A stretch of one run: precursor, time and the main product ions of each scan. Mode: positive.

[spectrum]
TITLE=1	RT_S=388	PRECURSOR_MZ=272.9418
M/Z	relative abundance
196.097	110
201.959	142
203.100	126
213.058	121
214.072	116
220.212	158
225.051	999
232.113	137
253.165	142
254.167	116
254.231	126
255.169	158
256.163	121
256.272	273

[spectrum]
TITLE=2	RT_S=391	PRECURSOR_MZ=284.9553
M/Z	relative abundance
198.920	682
199.019	658
205.127	804
211.072	512
216.937	512
219.061	560
222.229	755
223.120	731
227.052	512
231.136	658
241.091	487
251.184	999
269.174	609
283.204	512

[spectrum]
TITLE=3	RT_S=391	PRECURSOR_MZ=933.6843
M/Z	relative abundance
226.953	999
226.977	155
226.987	228
242.928	176
246.929	107
259.927	119
267.928	93
498.899	86
529.305	90
544.350	86
599.380	90
641.574	93
820.724	97
933.683	897

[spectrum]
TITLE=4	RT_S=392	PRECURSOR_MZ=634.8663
M/Z	relative abundance
216.925	286
225.042	148
226.953	999
226.978	181
242.926	171
320.828	168
328.943	181
362.920	615
362.940	155
430.855	197
430.918	848
498.817	184
500.963	158
501.853	145

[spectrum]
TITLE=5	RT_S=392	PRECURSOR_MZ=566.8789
M/Z	relative abundance
198.955	65
225.052	173
226.057	62
226.952	999
226.968	188
244.950	89
268.961	67
294.938	135
361.025	64
362.922	372
362.947	124
371.223	171
374.916	70
430.923	78

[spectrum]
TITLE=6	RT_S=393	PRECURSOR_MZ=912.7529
M/Z	relative abundance
200.950	145
226.949	852
243.213	154
261.220	461
288.921	226
337.278	203
362.925	201
597.471	660
597.490	694
599.509	346
600.507	402
877.729	999
878.733	687
879.728	172

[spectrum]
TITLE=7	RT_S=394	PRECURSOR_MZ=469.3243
M/Z	relative abundance
200.951	355
221.141	170
226.894	170
226.956	304
245.118	569
246.117	245
246.945	209
262.921	415
279.803	170
283.180	999
288.916	541
288.933	320
331.922	182
469.325	873

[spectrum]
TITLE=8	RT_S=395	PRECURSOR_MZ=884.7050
M/Z	relative abundance
198.959	87
200.948	78
226.954	999
226.980	113
256.962	99
270.976	61
272.942	90
336.941	73
362.925	70
390.947	76
444.999	78
563.909	58
693.029	67
884.709	457

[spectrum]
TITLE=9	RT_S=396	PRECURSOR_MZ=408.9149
M/Z	relative abundance
195.124	999
197.190	127
198.948	116
198.963	166
204.013	116
204.957	123
226.951	239
259.871	139
270.870	116
272.946	814
274.963	166
281.917	189
284.886	116
300.915	127

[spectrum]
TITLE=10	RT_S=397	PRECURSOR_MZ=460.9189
M/Z	relative abundance
198.956	999
198.977	500
201.954	262
222.932	288
225.058	313
226.953	533
242.934	254
266.911	296
275.886	279
276.973	271
304.933	279
308.044	271
387.239	271
392.911	279

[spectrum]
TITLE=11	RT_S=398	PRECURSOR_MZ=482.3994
M/Z	relative abundance
198.956	166
226.951	485
232.909	125
265.166	111
283.172	999
283.207	113
284.179	314
288.922	234
352.895	109
366.880	135
383.804	97
384.952	113
425.017	133
482.398	159

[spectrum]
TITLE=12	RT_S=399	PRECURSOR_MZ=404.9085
M/Z	relative abundance
195.124	585
199.028	235
200.954	609
209.093	382
220.925	260
226.954	999
255.874	252
267.964	341
269.041	317
287.117	333
292.143	252
309.134	276
326.937	260
392.104	244

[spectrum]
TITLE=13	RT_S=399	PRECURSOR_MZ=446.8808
M/Z	relative abundance
197.128	294
201.176	312
215.893	464
218.932	250
223.001	250
226.947	999
242.936	259
282.977	250
291.978	312
310.931	277
315.741	375
322.916	250
385.067	303
405.830	294

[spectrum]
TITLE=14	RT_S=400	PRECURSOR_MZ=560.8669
M/Z	relative abundance
200.960	113
216.919	118
220.941	129
225.047	110
226.951	999
247.034	127
288.922	839
288.945	188
290.929	125
356.905	143
422.893	110
423.009	216
425.149	110
427.001	136

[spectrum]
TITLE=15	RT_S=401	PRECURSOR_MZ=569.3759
M/Z	relative abundance
198.957	103
225.049	99
226.952	999
246.943	124
288.922	159
294.961	82
298.946	106
300.900	80
308.938	80
362.928	314
371.229	183
371.247	87
388.916	110
434.858	117

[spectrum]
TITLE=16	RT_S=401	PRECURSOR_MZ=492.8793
M/Z	relative abundance
198.972	142
220.945	175
225.055	150
226.949	145
238.892	145
283.176	175
286.953	110
288.921	999
288.939	293
288.954	145
289.928	126
356.910	215
362.926	115
444.973	124

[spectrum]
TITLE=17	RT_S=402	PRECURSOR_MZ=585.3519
M/Z	relative abundance
198.953	400
216.923	415
226.951	999
226.964	367
242.923	338
243.941	265
254.978	227
288.926	227
294.940	444
295.962	290
367.132	227
382.914	270
382.929	251
585.350	294

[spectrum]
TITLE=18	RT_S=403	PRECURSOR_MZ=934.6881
M/Z	relative abundance
198.962	79
226.949	999
226.974	102
242.928	141
256.962	143
284.964	139
310.926	75
408.920	79
430.918	90
495.909	99
498.902	77
676.830	77
717.827	88
858.738	75

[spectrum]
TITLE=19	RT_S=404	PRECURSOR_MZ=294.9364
M/Z	relative abundance
203.067	163
209.926	135
213.922	107
213.955	117
214.069	126
223.028	117
223.946	131
225.051	668
226.952	999
239.918	103
266.104	149
275.243	121
278.151	107
280.772	103

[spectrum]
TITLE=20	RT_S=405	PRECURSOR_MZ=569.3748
M/Z	relative abundance
226.952	999
244.932	126
254.899	135
288.924	176
294.925	109
294.940	120
300.897	129
362.929	450
371.232	264
374.932	103
376.917	186
430.919	105
436.866	247
487.812	141

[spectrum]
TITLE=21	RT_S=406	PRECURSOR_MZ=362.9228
M/Z	relative abundance
197.130	335
224.035	187
224.884	193
226.953	999
226.969	425
245.112	193
253.865	187
264.954	187
279.237	367
280.948	187
291.147	193
295.964	354
320.925	438
327.244	193

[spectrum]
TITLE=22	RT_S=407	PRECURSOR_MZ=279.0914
M/Z	relative abundance
194.996	34
196.136	20
198.959	22
201.045	198
202.056	31
203.004	36
203.074	32
205.016	21
218.021	36
219.052	85
219.060	82
220.939	29
235.974	23
279.093	999

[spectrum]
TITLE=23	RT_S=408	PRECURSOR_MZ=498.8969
M/Z	relative abundance
225.052	178
226.952	999
226.976	52
227.956	87
283.177	132
284.178	44
293.042	62
361.023	67
362.043	50
362.861	112
362.917	55
362.930	49
384.862	44
497.375	62

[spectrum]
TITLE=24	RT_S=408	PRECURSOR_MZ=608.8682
M/Z	relative abundance
200.955	679
216.920	146
226.950	999
242.925	131
288.921	204
310.283	128
336.929	731
362.929	137
404.908	344
404.927	177
405.928	152
421.992	152
423.831	134
445.861	155

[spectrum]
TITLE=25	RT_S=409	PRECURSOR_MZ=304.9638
M/Z	relative abundance
197.136	145
206.942	154
221.064	159
222.941	121
225.024	154
244.974	193
245.117	999
246.125	150
246.139	121
258.095	125
269.152	150
285.036	130
285.943	125
296.893	130

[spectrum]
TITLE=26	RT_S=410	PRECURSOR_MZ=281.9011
M/Z	relative abundance
201.047	190
201.163	121
202.048	134
202.069	134
203.073	370
211.092	142
214.928	125
220.066	142
220.134	129
222.944	142
223.031	134
250.181	151
279.100	202
280.094	999

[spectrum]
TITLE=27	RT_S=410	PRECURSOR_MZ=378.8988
M/Z	relative abundance
195.113	402
195.126	604
195.140	208
208.885	417
218.862	251
226.899	999
226.959	259
249.874	216
263.009	273
268.938	251
280.872	223
296.898	230
310.945	223
337.979	410

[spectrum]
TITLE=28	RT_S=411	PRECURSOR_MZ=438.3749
M/Z	relative abundance
220.929	83
232.902	160
232.914	152
239.151	999
240.155	62
244.902	83
246.941	115
286.892	60
300.902	81
301.210	102
318.956	63
336.873	67
379.948	62
381.945	67

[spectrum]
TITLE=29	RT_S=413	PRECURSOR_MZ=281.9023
M/Z	relative abundance
201.137	138
203.073	352
206.021	148
219.059	148
220.041	153
223.111	153
226.890	214
233.933	143
241.062	168
250.177	576
251.184	143
279.108	240
280.096	999
280.130	229

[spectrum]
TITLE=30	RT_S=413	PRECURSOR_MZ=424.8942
M/Z	relative abundance
201.085	75
220.934	744
226.953	205
239.151	434
240.153	75
245.118	999
246.117	160
263.132	83
288.924	432
292.942	81
295.194	101
296.956	98
362.923	79
365.140	79

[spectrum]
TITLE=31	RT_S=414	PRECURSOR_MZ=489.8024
M/Z	relative abundance
198.962	203
216.918	357
218.920	285
225.055	285
226.952	999
226.968	439
253.948	241
257.974	164
278.215	169
284.994	314
288.924	420
335.088	251
356.915	188
366.979	227

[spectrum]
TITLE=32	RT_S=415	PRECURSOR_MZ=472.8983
M/Z	relative abundance
200.954	999
200.974	233
220.937	125
226.890	84
226.949	450
242.930	184
251.002	97
318.904	87
336.936	181
337.801	106
352.972	92
413.276	111
416.992	106
426.910	92

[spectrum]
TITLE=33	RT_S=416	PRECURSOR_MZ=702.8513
M/Z	relative abundance
200.950	91
216.926	82
226.953	999
226.982	115
236.903	70
286.951	74
362.912	75
362.942	80
382.946	74
430.850	85
430.915	402
498.903	118
499.907	72
566.871	82

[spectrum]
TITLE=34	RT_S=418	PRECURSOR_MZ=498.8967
M/Z	relative abundance
225.055	135
226.952	999
283.175	130
293.036	186
361.031	94
361.037	64
362.869	113
362.903	69
362.929	73
362.957	90
363.912	65
369.976	71
376.903	72
385.967	69

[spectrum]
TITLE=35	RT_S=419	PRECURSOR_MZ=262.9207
M/Z	relative abundance
194.880	201
201.021	288
202.080	151
203.022	108
203.073	999
203.083	187
204.151	86
204.959	144
219.089	137
223.935	158
231.057	266
232.059	129
234.172	172
261.151	295

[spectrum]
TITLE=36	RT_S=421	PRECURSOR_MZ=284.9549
M/Z	relative abundance
196.921	392
197.031	419
200.955	324
209.102	432
218.975	337
242.023	351
243.012	419
250.171	365
251.181	999
254.986	351
267.237	419
269.287	419
283.214	351
283.263	351

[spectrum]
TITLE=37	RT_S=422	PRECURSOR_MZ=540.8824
M/Z	relative abundance
198.957	198
200.952	999
226.952	431
226.976	233
245.124	143
268.936	250
270.978	172
323.891	157
327.196	213
336.804	149
336.923	979
354.926	178
360.881	181
404.921	154

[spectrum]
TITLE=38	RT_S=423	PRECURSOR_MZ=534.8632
M/Z	relative abundance
218.962	153
225.051	246
226.952	999
235.947	183
262.922	179
288.924	410
329.220	209
330.911	291
340.887	216
398.895	183
398.907	153
406.987	168
408.867	246
515.435	153

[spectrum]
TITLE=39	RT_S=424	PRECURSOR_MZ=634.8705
M/Z	relative abundance
198.960	83
216.924	85
226.951	999
244.947	87
294.878	145
362.925	442
399.940	83
413.270	89
430.912	372
430.934	174
431.181	78
431.909	80
448.840	78
471.869	92

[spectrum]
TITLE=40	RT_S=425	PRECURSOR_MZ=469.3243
M/Z	relative abundance
200.953	189
216.922	167
219.120	160
226.950	392
245.119	843
253.121	124
262.917	124
262.947	164
283.178	999
283.205	272
288.924	124
294.918	258
336.835	193
431.066	127

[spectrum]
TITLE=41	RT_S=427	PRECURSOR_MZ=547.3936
M/Z	relative abundance
226.953	179
305.138	999
306.138	180
314.817	80
318.792	104
323.149	342
330.816	81
336.799	211
354.814	92
381.803	92
381.825	76
467.838	78
471.790	165
489.806	290

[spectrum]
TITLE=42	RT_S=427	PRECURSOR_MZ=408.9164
M/Z	relative abundance
195.121	999
197.025	186
204.041	110
204.957	224
220.935	192
225.063	161
226.950	120
272.945	473
279.920	158
285.121	110
299.277	113
332.200	110
339.035	211
341.032	148

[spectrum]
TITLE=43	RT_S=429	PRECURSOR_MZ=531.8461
M/Z	relative abundance
200.946	245
226.953	976
234.918	240
301.023	254
306.859	250
318.790	396
329.210	438
336.806	716
371.226	278
418.971	250
426.797	485
471.790	947
487.813	344
489.807	999

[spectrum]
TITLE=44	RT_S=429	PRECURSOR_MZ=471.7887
M/Z	relative abundance
200.950	999
207.873	120
226.953	344
229.793	114
234.029	114
288.917	160
294.919	535
311.039	120
320.792	127
326.956	114
336.922	174
413.264	144
413.372	167
469.328	217

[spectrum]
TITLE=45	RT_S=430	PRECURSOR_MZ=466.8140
M/Z	relative abundance
197.969	236
220.930	304
226.951	459
245.118	924
250.961	223
262.924	484
283.181	999
288.931	267
302.858	285
330.909	652
330.944	217
332.937	354
423.841	223
451.374	230

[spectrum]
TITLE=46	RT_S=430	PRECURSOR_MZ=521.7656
M/Z	relative abundance
200.954	541
226.954	999
232.920	264
238.906	257
260.929	513
278.979	270
327.206	284
330.852	736
330.941	333
379.026	319
423.870	270
471.797	284
482.856	340
503.304	326

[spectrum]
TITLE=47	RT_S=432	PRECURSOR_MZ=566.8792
M/Z	relative abundance
225.051	159
226.951	999
226.967	171
226.982	132
343.131	107
361.024	303
362.863	150
362.925	391
362.995	130
399.916	107
419.805	115
430.844	119
430.914	342
501.788	119

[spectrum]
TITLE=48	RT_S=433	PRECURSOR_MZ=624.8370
M/Z	relative abundance
226.959	999
242.925	245
284.957	260
288.919	299
313.913	225
352.902	235
362.928	279
388.977	264
391.005	274
423.948	211
424.903	215
458.940	225
488.867	338
569.393	235

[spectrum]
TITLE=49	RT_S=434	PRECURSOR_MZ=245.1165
M/Z	relative abundance
194.995	227
197.018	261
198.044	193
199.984	318
206.953	329
208.191	216
212.098	238
225.074	250
226.088	261
226.183	999
226.215	375
227.091	397
227.169	363
245.117	193

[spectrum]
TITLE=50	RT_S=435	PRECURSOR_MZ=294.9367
M/Z	relative abundance
207.070	132
211.038	155
225.052	999
225.067	288
226.961	320
227.048	155
227.954	137
229.125	137
229.165	137
230.162	165
236.991	179
238.951	132
241.188	137
246.204	127

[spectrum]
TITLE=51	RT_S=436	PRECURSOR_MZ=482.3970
M/Z	relative abundance
200.953	220
210.190	84
226.937	131
226.951	235
262.921	188
272.904	105
274.944	92
283.175	999
284.187	144
285.177	146
288.922	188
300.913	86
408.915	115
441.297	133

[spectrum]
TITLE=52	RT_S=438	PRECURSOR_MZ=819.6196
M/Z	relative abundance
197.083	120
198.086	164
199.088	74
226.953	999
226.992	79
227.952	98
243.935	96
270.978	115
284.958	130
411.180	81
424.885	74
817.619	248
817.651	106
819.628	976

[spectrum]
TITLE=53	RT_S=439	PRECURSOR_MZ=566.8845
M/Z	relative abundance
198.964	63
225.052	196
226.952	999
226.974	199
256.952	71
269.251	77
294.942	223
295.941	72
307.024	75
307.037	72
361.023	93
362.924	451
430.909	298
530.460	65

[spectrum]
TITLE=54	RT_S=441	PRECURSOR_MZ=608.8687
M/Z	relative abundance
200.952	669
226.956	926
232.902	249
242.919	249
242.931	201
260.926	197
268.867	223
336.932	815
404.918	999
406.969	210
424.901	197
471.006	266
472.896	206
472.957	201

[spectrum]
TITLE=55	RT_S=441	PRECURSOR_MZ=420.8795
M/Z	relative abundance
197.123	165
200.200	160
200.952	391
211.205	283
216.923	479
226.952	999
259.156	165
281.889	170
288.920	196
294.077	165
300.828	165
322.967	268
355.010	258
363.198	216

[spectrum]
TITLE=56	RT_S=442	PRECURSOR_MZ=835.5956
M/Z	relative abundance
200.954	112
218.916	137
226.953	999
256.956	89
268.106	85
354.899	112
356.914	181
424.892	117
430.916	211
452.843	114
641.815	85
664.864	109
833.578	144
835.584	430

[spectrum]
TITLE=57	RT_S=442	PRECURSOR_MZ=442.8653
M/Z	relative abundance
226.955	999
227.045	277
231.136	277
238.913	294
256.974	277
262.924	277
269.087	294
277.924	268
304.909	705
307.881	312
308.862	285
352.918	268
405.245	268
441.304	526

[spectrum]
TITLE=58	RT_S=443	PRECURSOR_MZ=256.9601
M/Z	relative abundance
195.057	832
195.168	722
196.937	749
197.070	749
197.089	639
198.980	666
200.085	999
203.991	832
205.195	832
208.052	666
210.994	694
215.011	694
225.116	749
245.055	832

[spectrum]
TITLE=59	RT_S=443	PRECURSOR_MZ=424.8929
M/Z	relative abundance
203.059	69
203.072	104
204.074	151
220.927	149
220.946	110
226.948	121
239.147	486
245.117	999
245.143	94
247.158	71
288.921	683
290.970	88
312.855	100
366.259	74

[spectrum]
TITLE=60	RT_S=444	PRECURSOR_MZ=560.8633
M/Z	relative abundance
220.927	452
220.940	354
226.953	982
227.954	186
237.104	172
288.923	999
288.948	189
289.930	273
294.942	260
356.906	476
366.880	226
369.010	192
370.832	165
432.890	172

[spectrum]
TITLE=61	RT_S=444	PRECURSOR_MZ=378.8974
M/Z	relative abundance
195.122	999
206.865	159
208.889	154
218.864	140
225.060	241
244.997	208
251.092	150
311.112	159
334.229	145
334.929	140
337.959	188
337.981	328
340.084	154
347.201	140

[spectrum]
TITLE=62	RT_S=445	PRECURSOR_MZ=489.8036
M/Z	relative abundance
198.957	112
200.949	145
216.921	384
216.935	173
218.921	173
226.953	999
265.787	112
284.974	130
288.921	530
376.993	176
382.999	118
386.875	136
394.999	121
430.908	115

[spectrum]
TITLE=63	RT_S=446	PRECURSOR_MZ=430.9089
M/Z	relative abundance
225.053	82
226.059	33
226.952	999
226.979	107
227.161	26
227.958	119
254.879	27
333.921	31
356.863	32
361.029	40
364.929	25
389.787	25
415.252	47
429.384	53

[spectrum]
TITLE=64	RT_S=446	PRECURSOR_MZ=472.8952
M/Z	relative abundance
200.952	999
200.978	87
208.891	97
225.055	193
226.894	160
226.954	539
278.901	101
280.885	139
288.941	115
336.928	139
379.026	113
404.881	115
407.023	125
470.334	177

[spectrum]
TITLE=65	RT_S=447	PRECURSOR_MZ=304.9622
M/Z	relative abundance
203.074	105
203.087	92
203.932	109
210.061	109
212.241	113
217.192	101
234.978	84
245.117	999
246.117	113
247.156	113
259.111	92
263.136	109
267.081	92
286.959	101

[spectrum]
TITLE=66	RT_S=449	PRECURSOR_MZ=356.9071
M/Z	relative abundance
207.116	113
208.964	95
218.923	95
220.936	999
232.920	102
240.941	102
248.021	102
265.909	106
285.853	102
288.925	387
295.323	91
299.178	95
311.018	109
331.921	106

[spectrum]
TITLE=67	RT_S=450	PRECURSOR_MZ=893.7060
M/Z	relative abundance
226.950	999
234.887	117
242.925	151
242.938	110
242.946	112
273.182	117
288.926	119
294.935	119
315.907	95
362.922	203
430.909	304
576.516	110
760.749	122
893.719	459

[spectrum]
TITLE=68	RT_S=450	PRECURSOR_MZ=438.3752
M/Z	relative abundance
226.950	171
232.897	139
232.911	240
233.035	107
239.150	999
239.170	247
244.928	104
284.057	107
300.893	107
303.030	158
324.147	107
371.164	136
372.859	104
401.803	123

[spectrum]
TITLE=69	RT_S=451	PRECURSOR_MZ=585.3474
M/Z	relative abundance
198.958	434
200.951	430
206.905	262
226.950	999
270.977	226
288.920	316
314.000	230
355.013	217
371.231	371
378.910	253
380.839	240
382.937	344
450.896	230
450.912	289

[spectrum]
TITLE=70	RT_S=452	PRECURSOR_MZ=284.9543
M/Z	relative abundance
196.928	384
197.128	492
199.110	369
202.019	446
205.149	430
214.930	800
216.921	384
223.113	553
225.017	384
233.231	430
244.906	384
245.115	999
252.163	446
283.209	753

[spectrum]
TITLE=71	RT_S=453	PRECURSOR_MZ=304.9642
M/Z	relative abundance
199.186	180
212.810	79
219.095	90
231.067	153
245.125	999
245.153	196
246.121	248
247.062	164
249.220	74
263.988	116
266.979	90
271.172	148
276.092	153
289.149	153

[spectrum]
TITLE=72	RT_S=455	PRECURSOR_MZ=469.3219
M/Z	relative abundance
200.953	999
226.953	329
238.894	291
245.120	696
245.137	356
262.922	254
283.178	886
283.194	459
284.177	216
284.207	227
304.954	254
353.900	275
356.891	291
413.257	232

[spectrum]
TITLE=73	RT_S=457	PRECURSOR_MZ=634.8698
M/Z	relative abundance
200.950	95
220.936	117
226.952	999
268.904	135
294.904	89
294.939	95
338.806	101
362.919	342
362.930	320
385.961	81
430.907	190
430.919	168
498.835	144
499.828	144

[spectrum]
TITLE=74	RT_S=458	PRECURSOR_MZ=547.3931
M/Z	relative abundance
198.958	70
211.025	138
220.931	67
226.952	415
285.018	60
305.140	999
305.176	148
306.140	220
307.155	66
323.147	233
325.023	55
343.002	60
354.921	93
471.797	59

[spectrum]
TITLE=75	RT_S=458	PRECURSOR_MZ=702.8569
M/Z	relative abundance
216.939	71
226.951	999
228.955	71
288.923	82
362.915	115
376.916	64
411.901	54
430.914	331
430.943	57
476.838	54
498.908	76
562.843	99
566.872	60
566.889	72

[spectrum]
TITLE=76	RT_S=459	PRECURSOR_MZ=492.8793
M/Z	relative abundance
200.946	146
220.931	186
226.905	133
226.952	565
241.911	130
258.946	118
288.925	999
288.956	140
290.922	140
305.920	118
318.929	118
356.916	428
356.944	199
424.894	121

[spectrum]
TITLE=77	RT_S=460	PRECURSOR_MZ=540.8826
M/Z	relative abundance
200.958	152
200.968	134
204.911	152
226.953	497
268.943	123
288.928	105
294.939	110
327.191	112
327.205	233
334.799	128
336.808	134
336.927	999
404.914	137
472.832	114

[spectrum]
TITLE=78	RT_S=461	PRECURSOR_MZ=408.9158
M/Z	relative abundance
195.123	999
203.067	111
204.962	205
206.956	111
214.942	143
226.955	188
241.145	115
272.943	908
274.950	157
346.802	118
350.191	111
357.317	111
386.089	115
407.265	132

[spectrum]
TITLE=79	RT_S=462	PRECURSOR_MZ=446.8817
M/Z	relative abundance
208.953	299
222.884	293
226.953	947
242.926	999
242.974	170
244.971	170
246.945	340
260.953	165
261.009	206
315.717	165
318.929	211
336.828	160
340.829	155
358.803	170

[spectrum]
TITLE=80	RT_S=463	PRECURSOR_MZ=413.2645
M/Z	relative abundance
209.976	285
225.051	285
226.949	257
229.230	200
269.015	280
283.098	194
298.954	274
301.140	519
312.886	205
345.085	188
367.073	223
395.441	274
395.872	194
413.263	999

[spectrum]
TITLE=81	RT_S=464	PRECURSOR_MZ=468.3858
M/Z	relative abundance
195.120	290
221.142	151
226.951	991
244.099	155
245.117	779
246.116	241
262.923	318
272.902	188
283.172	567
283.184	999
283.197	204
330.910	192
341.867	143
403.905	143

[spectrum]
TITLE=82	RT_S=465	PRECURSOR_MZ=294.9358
M/Z	relative abundance
196.917	175
211.199	138
217.086	138
223.170	138
225.053	563
226.954	999
240.067	170
244.897	106
249.068	138
252.939	159
255.071	138
263.146	128
265.116	128
293.212	255

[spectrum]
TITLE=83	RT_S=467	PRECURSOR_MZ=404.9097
M/Z	relative abundance
200.952	999
200.968	272
203.074	167
204.913	178
220.882	241
245.940	178
250.181	256
279.159	251
285.155	167
307.932	173
345.130	194
362.072	167
365.155	173
403.092	335

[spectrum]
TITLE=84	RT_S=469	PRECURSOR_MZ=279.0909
M/Z	relative abundance
196.006	153
196.924	101
199.058	104
201.046	999
202.055	163
203.071	127
203.085	111
203.987	98
217.036	101
219.060	407
220.175	101
238.047	137
246.168	143
262.119	104

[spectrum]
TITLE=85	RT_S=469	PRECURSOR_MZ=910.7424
M/Z	relative abundance
226.952	999
226.965	149
242.925	126
277.213	473
351.255	123
362.931	166
437.190	112
599.502	395
600.498	195
613.492	526
614.489	347
893.732	823
894.722	445
895.737	118

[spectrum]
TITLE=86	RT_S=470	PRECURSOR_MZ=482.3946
M/Z	relative abundance
226.947	155
226.994	139
254.973	139
283.174	999
300.891	206
319.030	143
347.050	147
365.858	155
366.918	193
387.971	185
387.987	248
409.375	143
418.967	222
465.379	210

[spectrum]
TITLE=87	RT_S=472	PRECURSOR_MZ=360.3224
M/Z	relative abundance
198.131	272
217.022	503
218.864	248
225.052	999
226.052	232
226.950	951
227.010	232
254.970	392
294.881	663
308.195	240
325.201	248
331.935	248
346.779	336
358.406	280

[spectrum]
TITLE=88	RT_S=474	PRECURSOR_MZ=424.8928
M/Z	relative abundance
195.128	69
203.072	222
220.938	255
226.945	55
226.954	89
239.150	270
240.153	92
245.118	999
246.124	112
288.922	521
327.010	51
355.015	59
357.149	62
423.318	63

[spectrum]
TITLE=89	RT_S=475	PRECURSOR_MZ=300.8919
M/Z	relative abundance
202.947	163
204.913	145
204.985	189
215.141	151
233.156	157
243.180	163
245.119	999
245.141	232
251.109	182
256.977	189
281.057	126
283.946	157
285.193	151
299.351	138

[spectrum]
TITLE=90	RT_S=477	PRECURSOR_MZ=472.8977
M/Z	relative abundance
200.951	999
200.969	362
200.981	353
208.867	174
208.884	243
226.951	669
267.918	147
279.964	151
294.904	156
294.921	435
335.972	165
336.931	179
388.376	156
458.853	156

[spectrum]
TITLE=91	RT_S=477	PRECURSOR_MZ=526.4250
M/Z	relative abundance
198.957	219
225.051	179
226.952	398
241.952	129
262.925	163
313.862	123
321.921	149
327.200	999
327.238	202
334.933	242
336.924	232
340.897	126
340.917	179
392.881	216
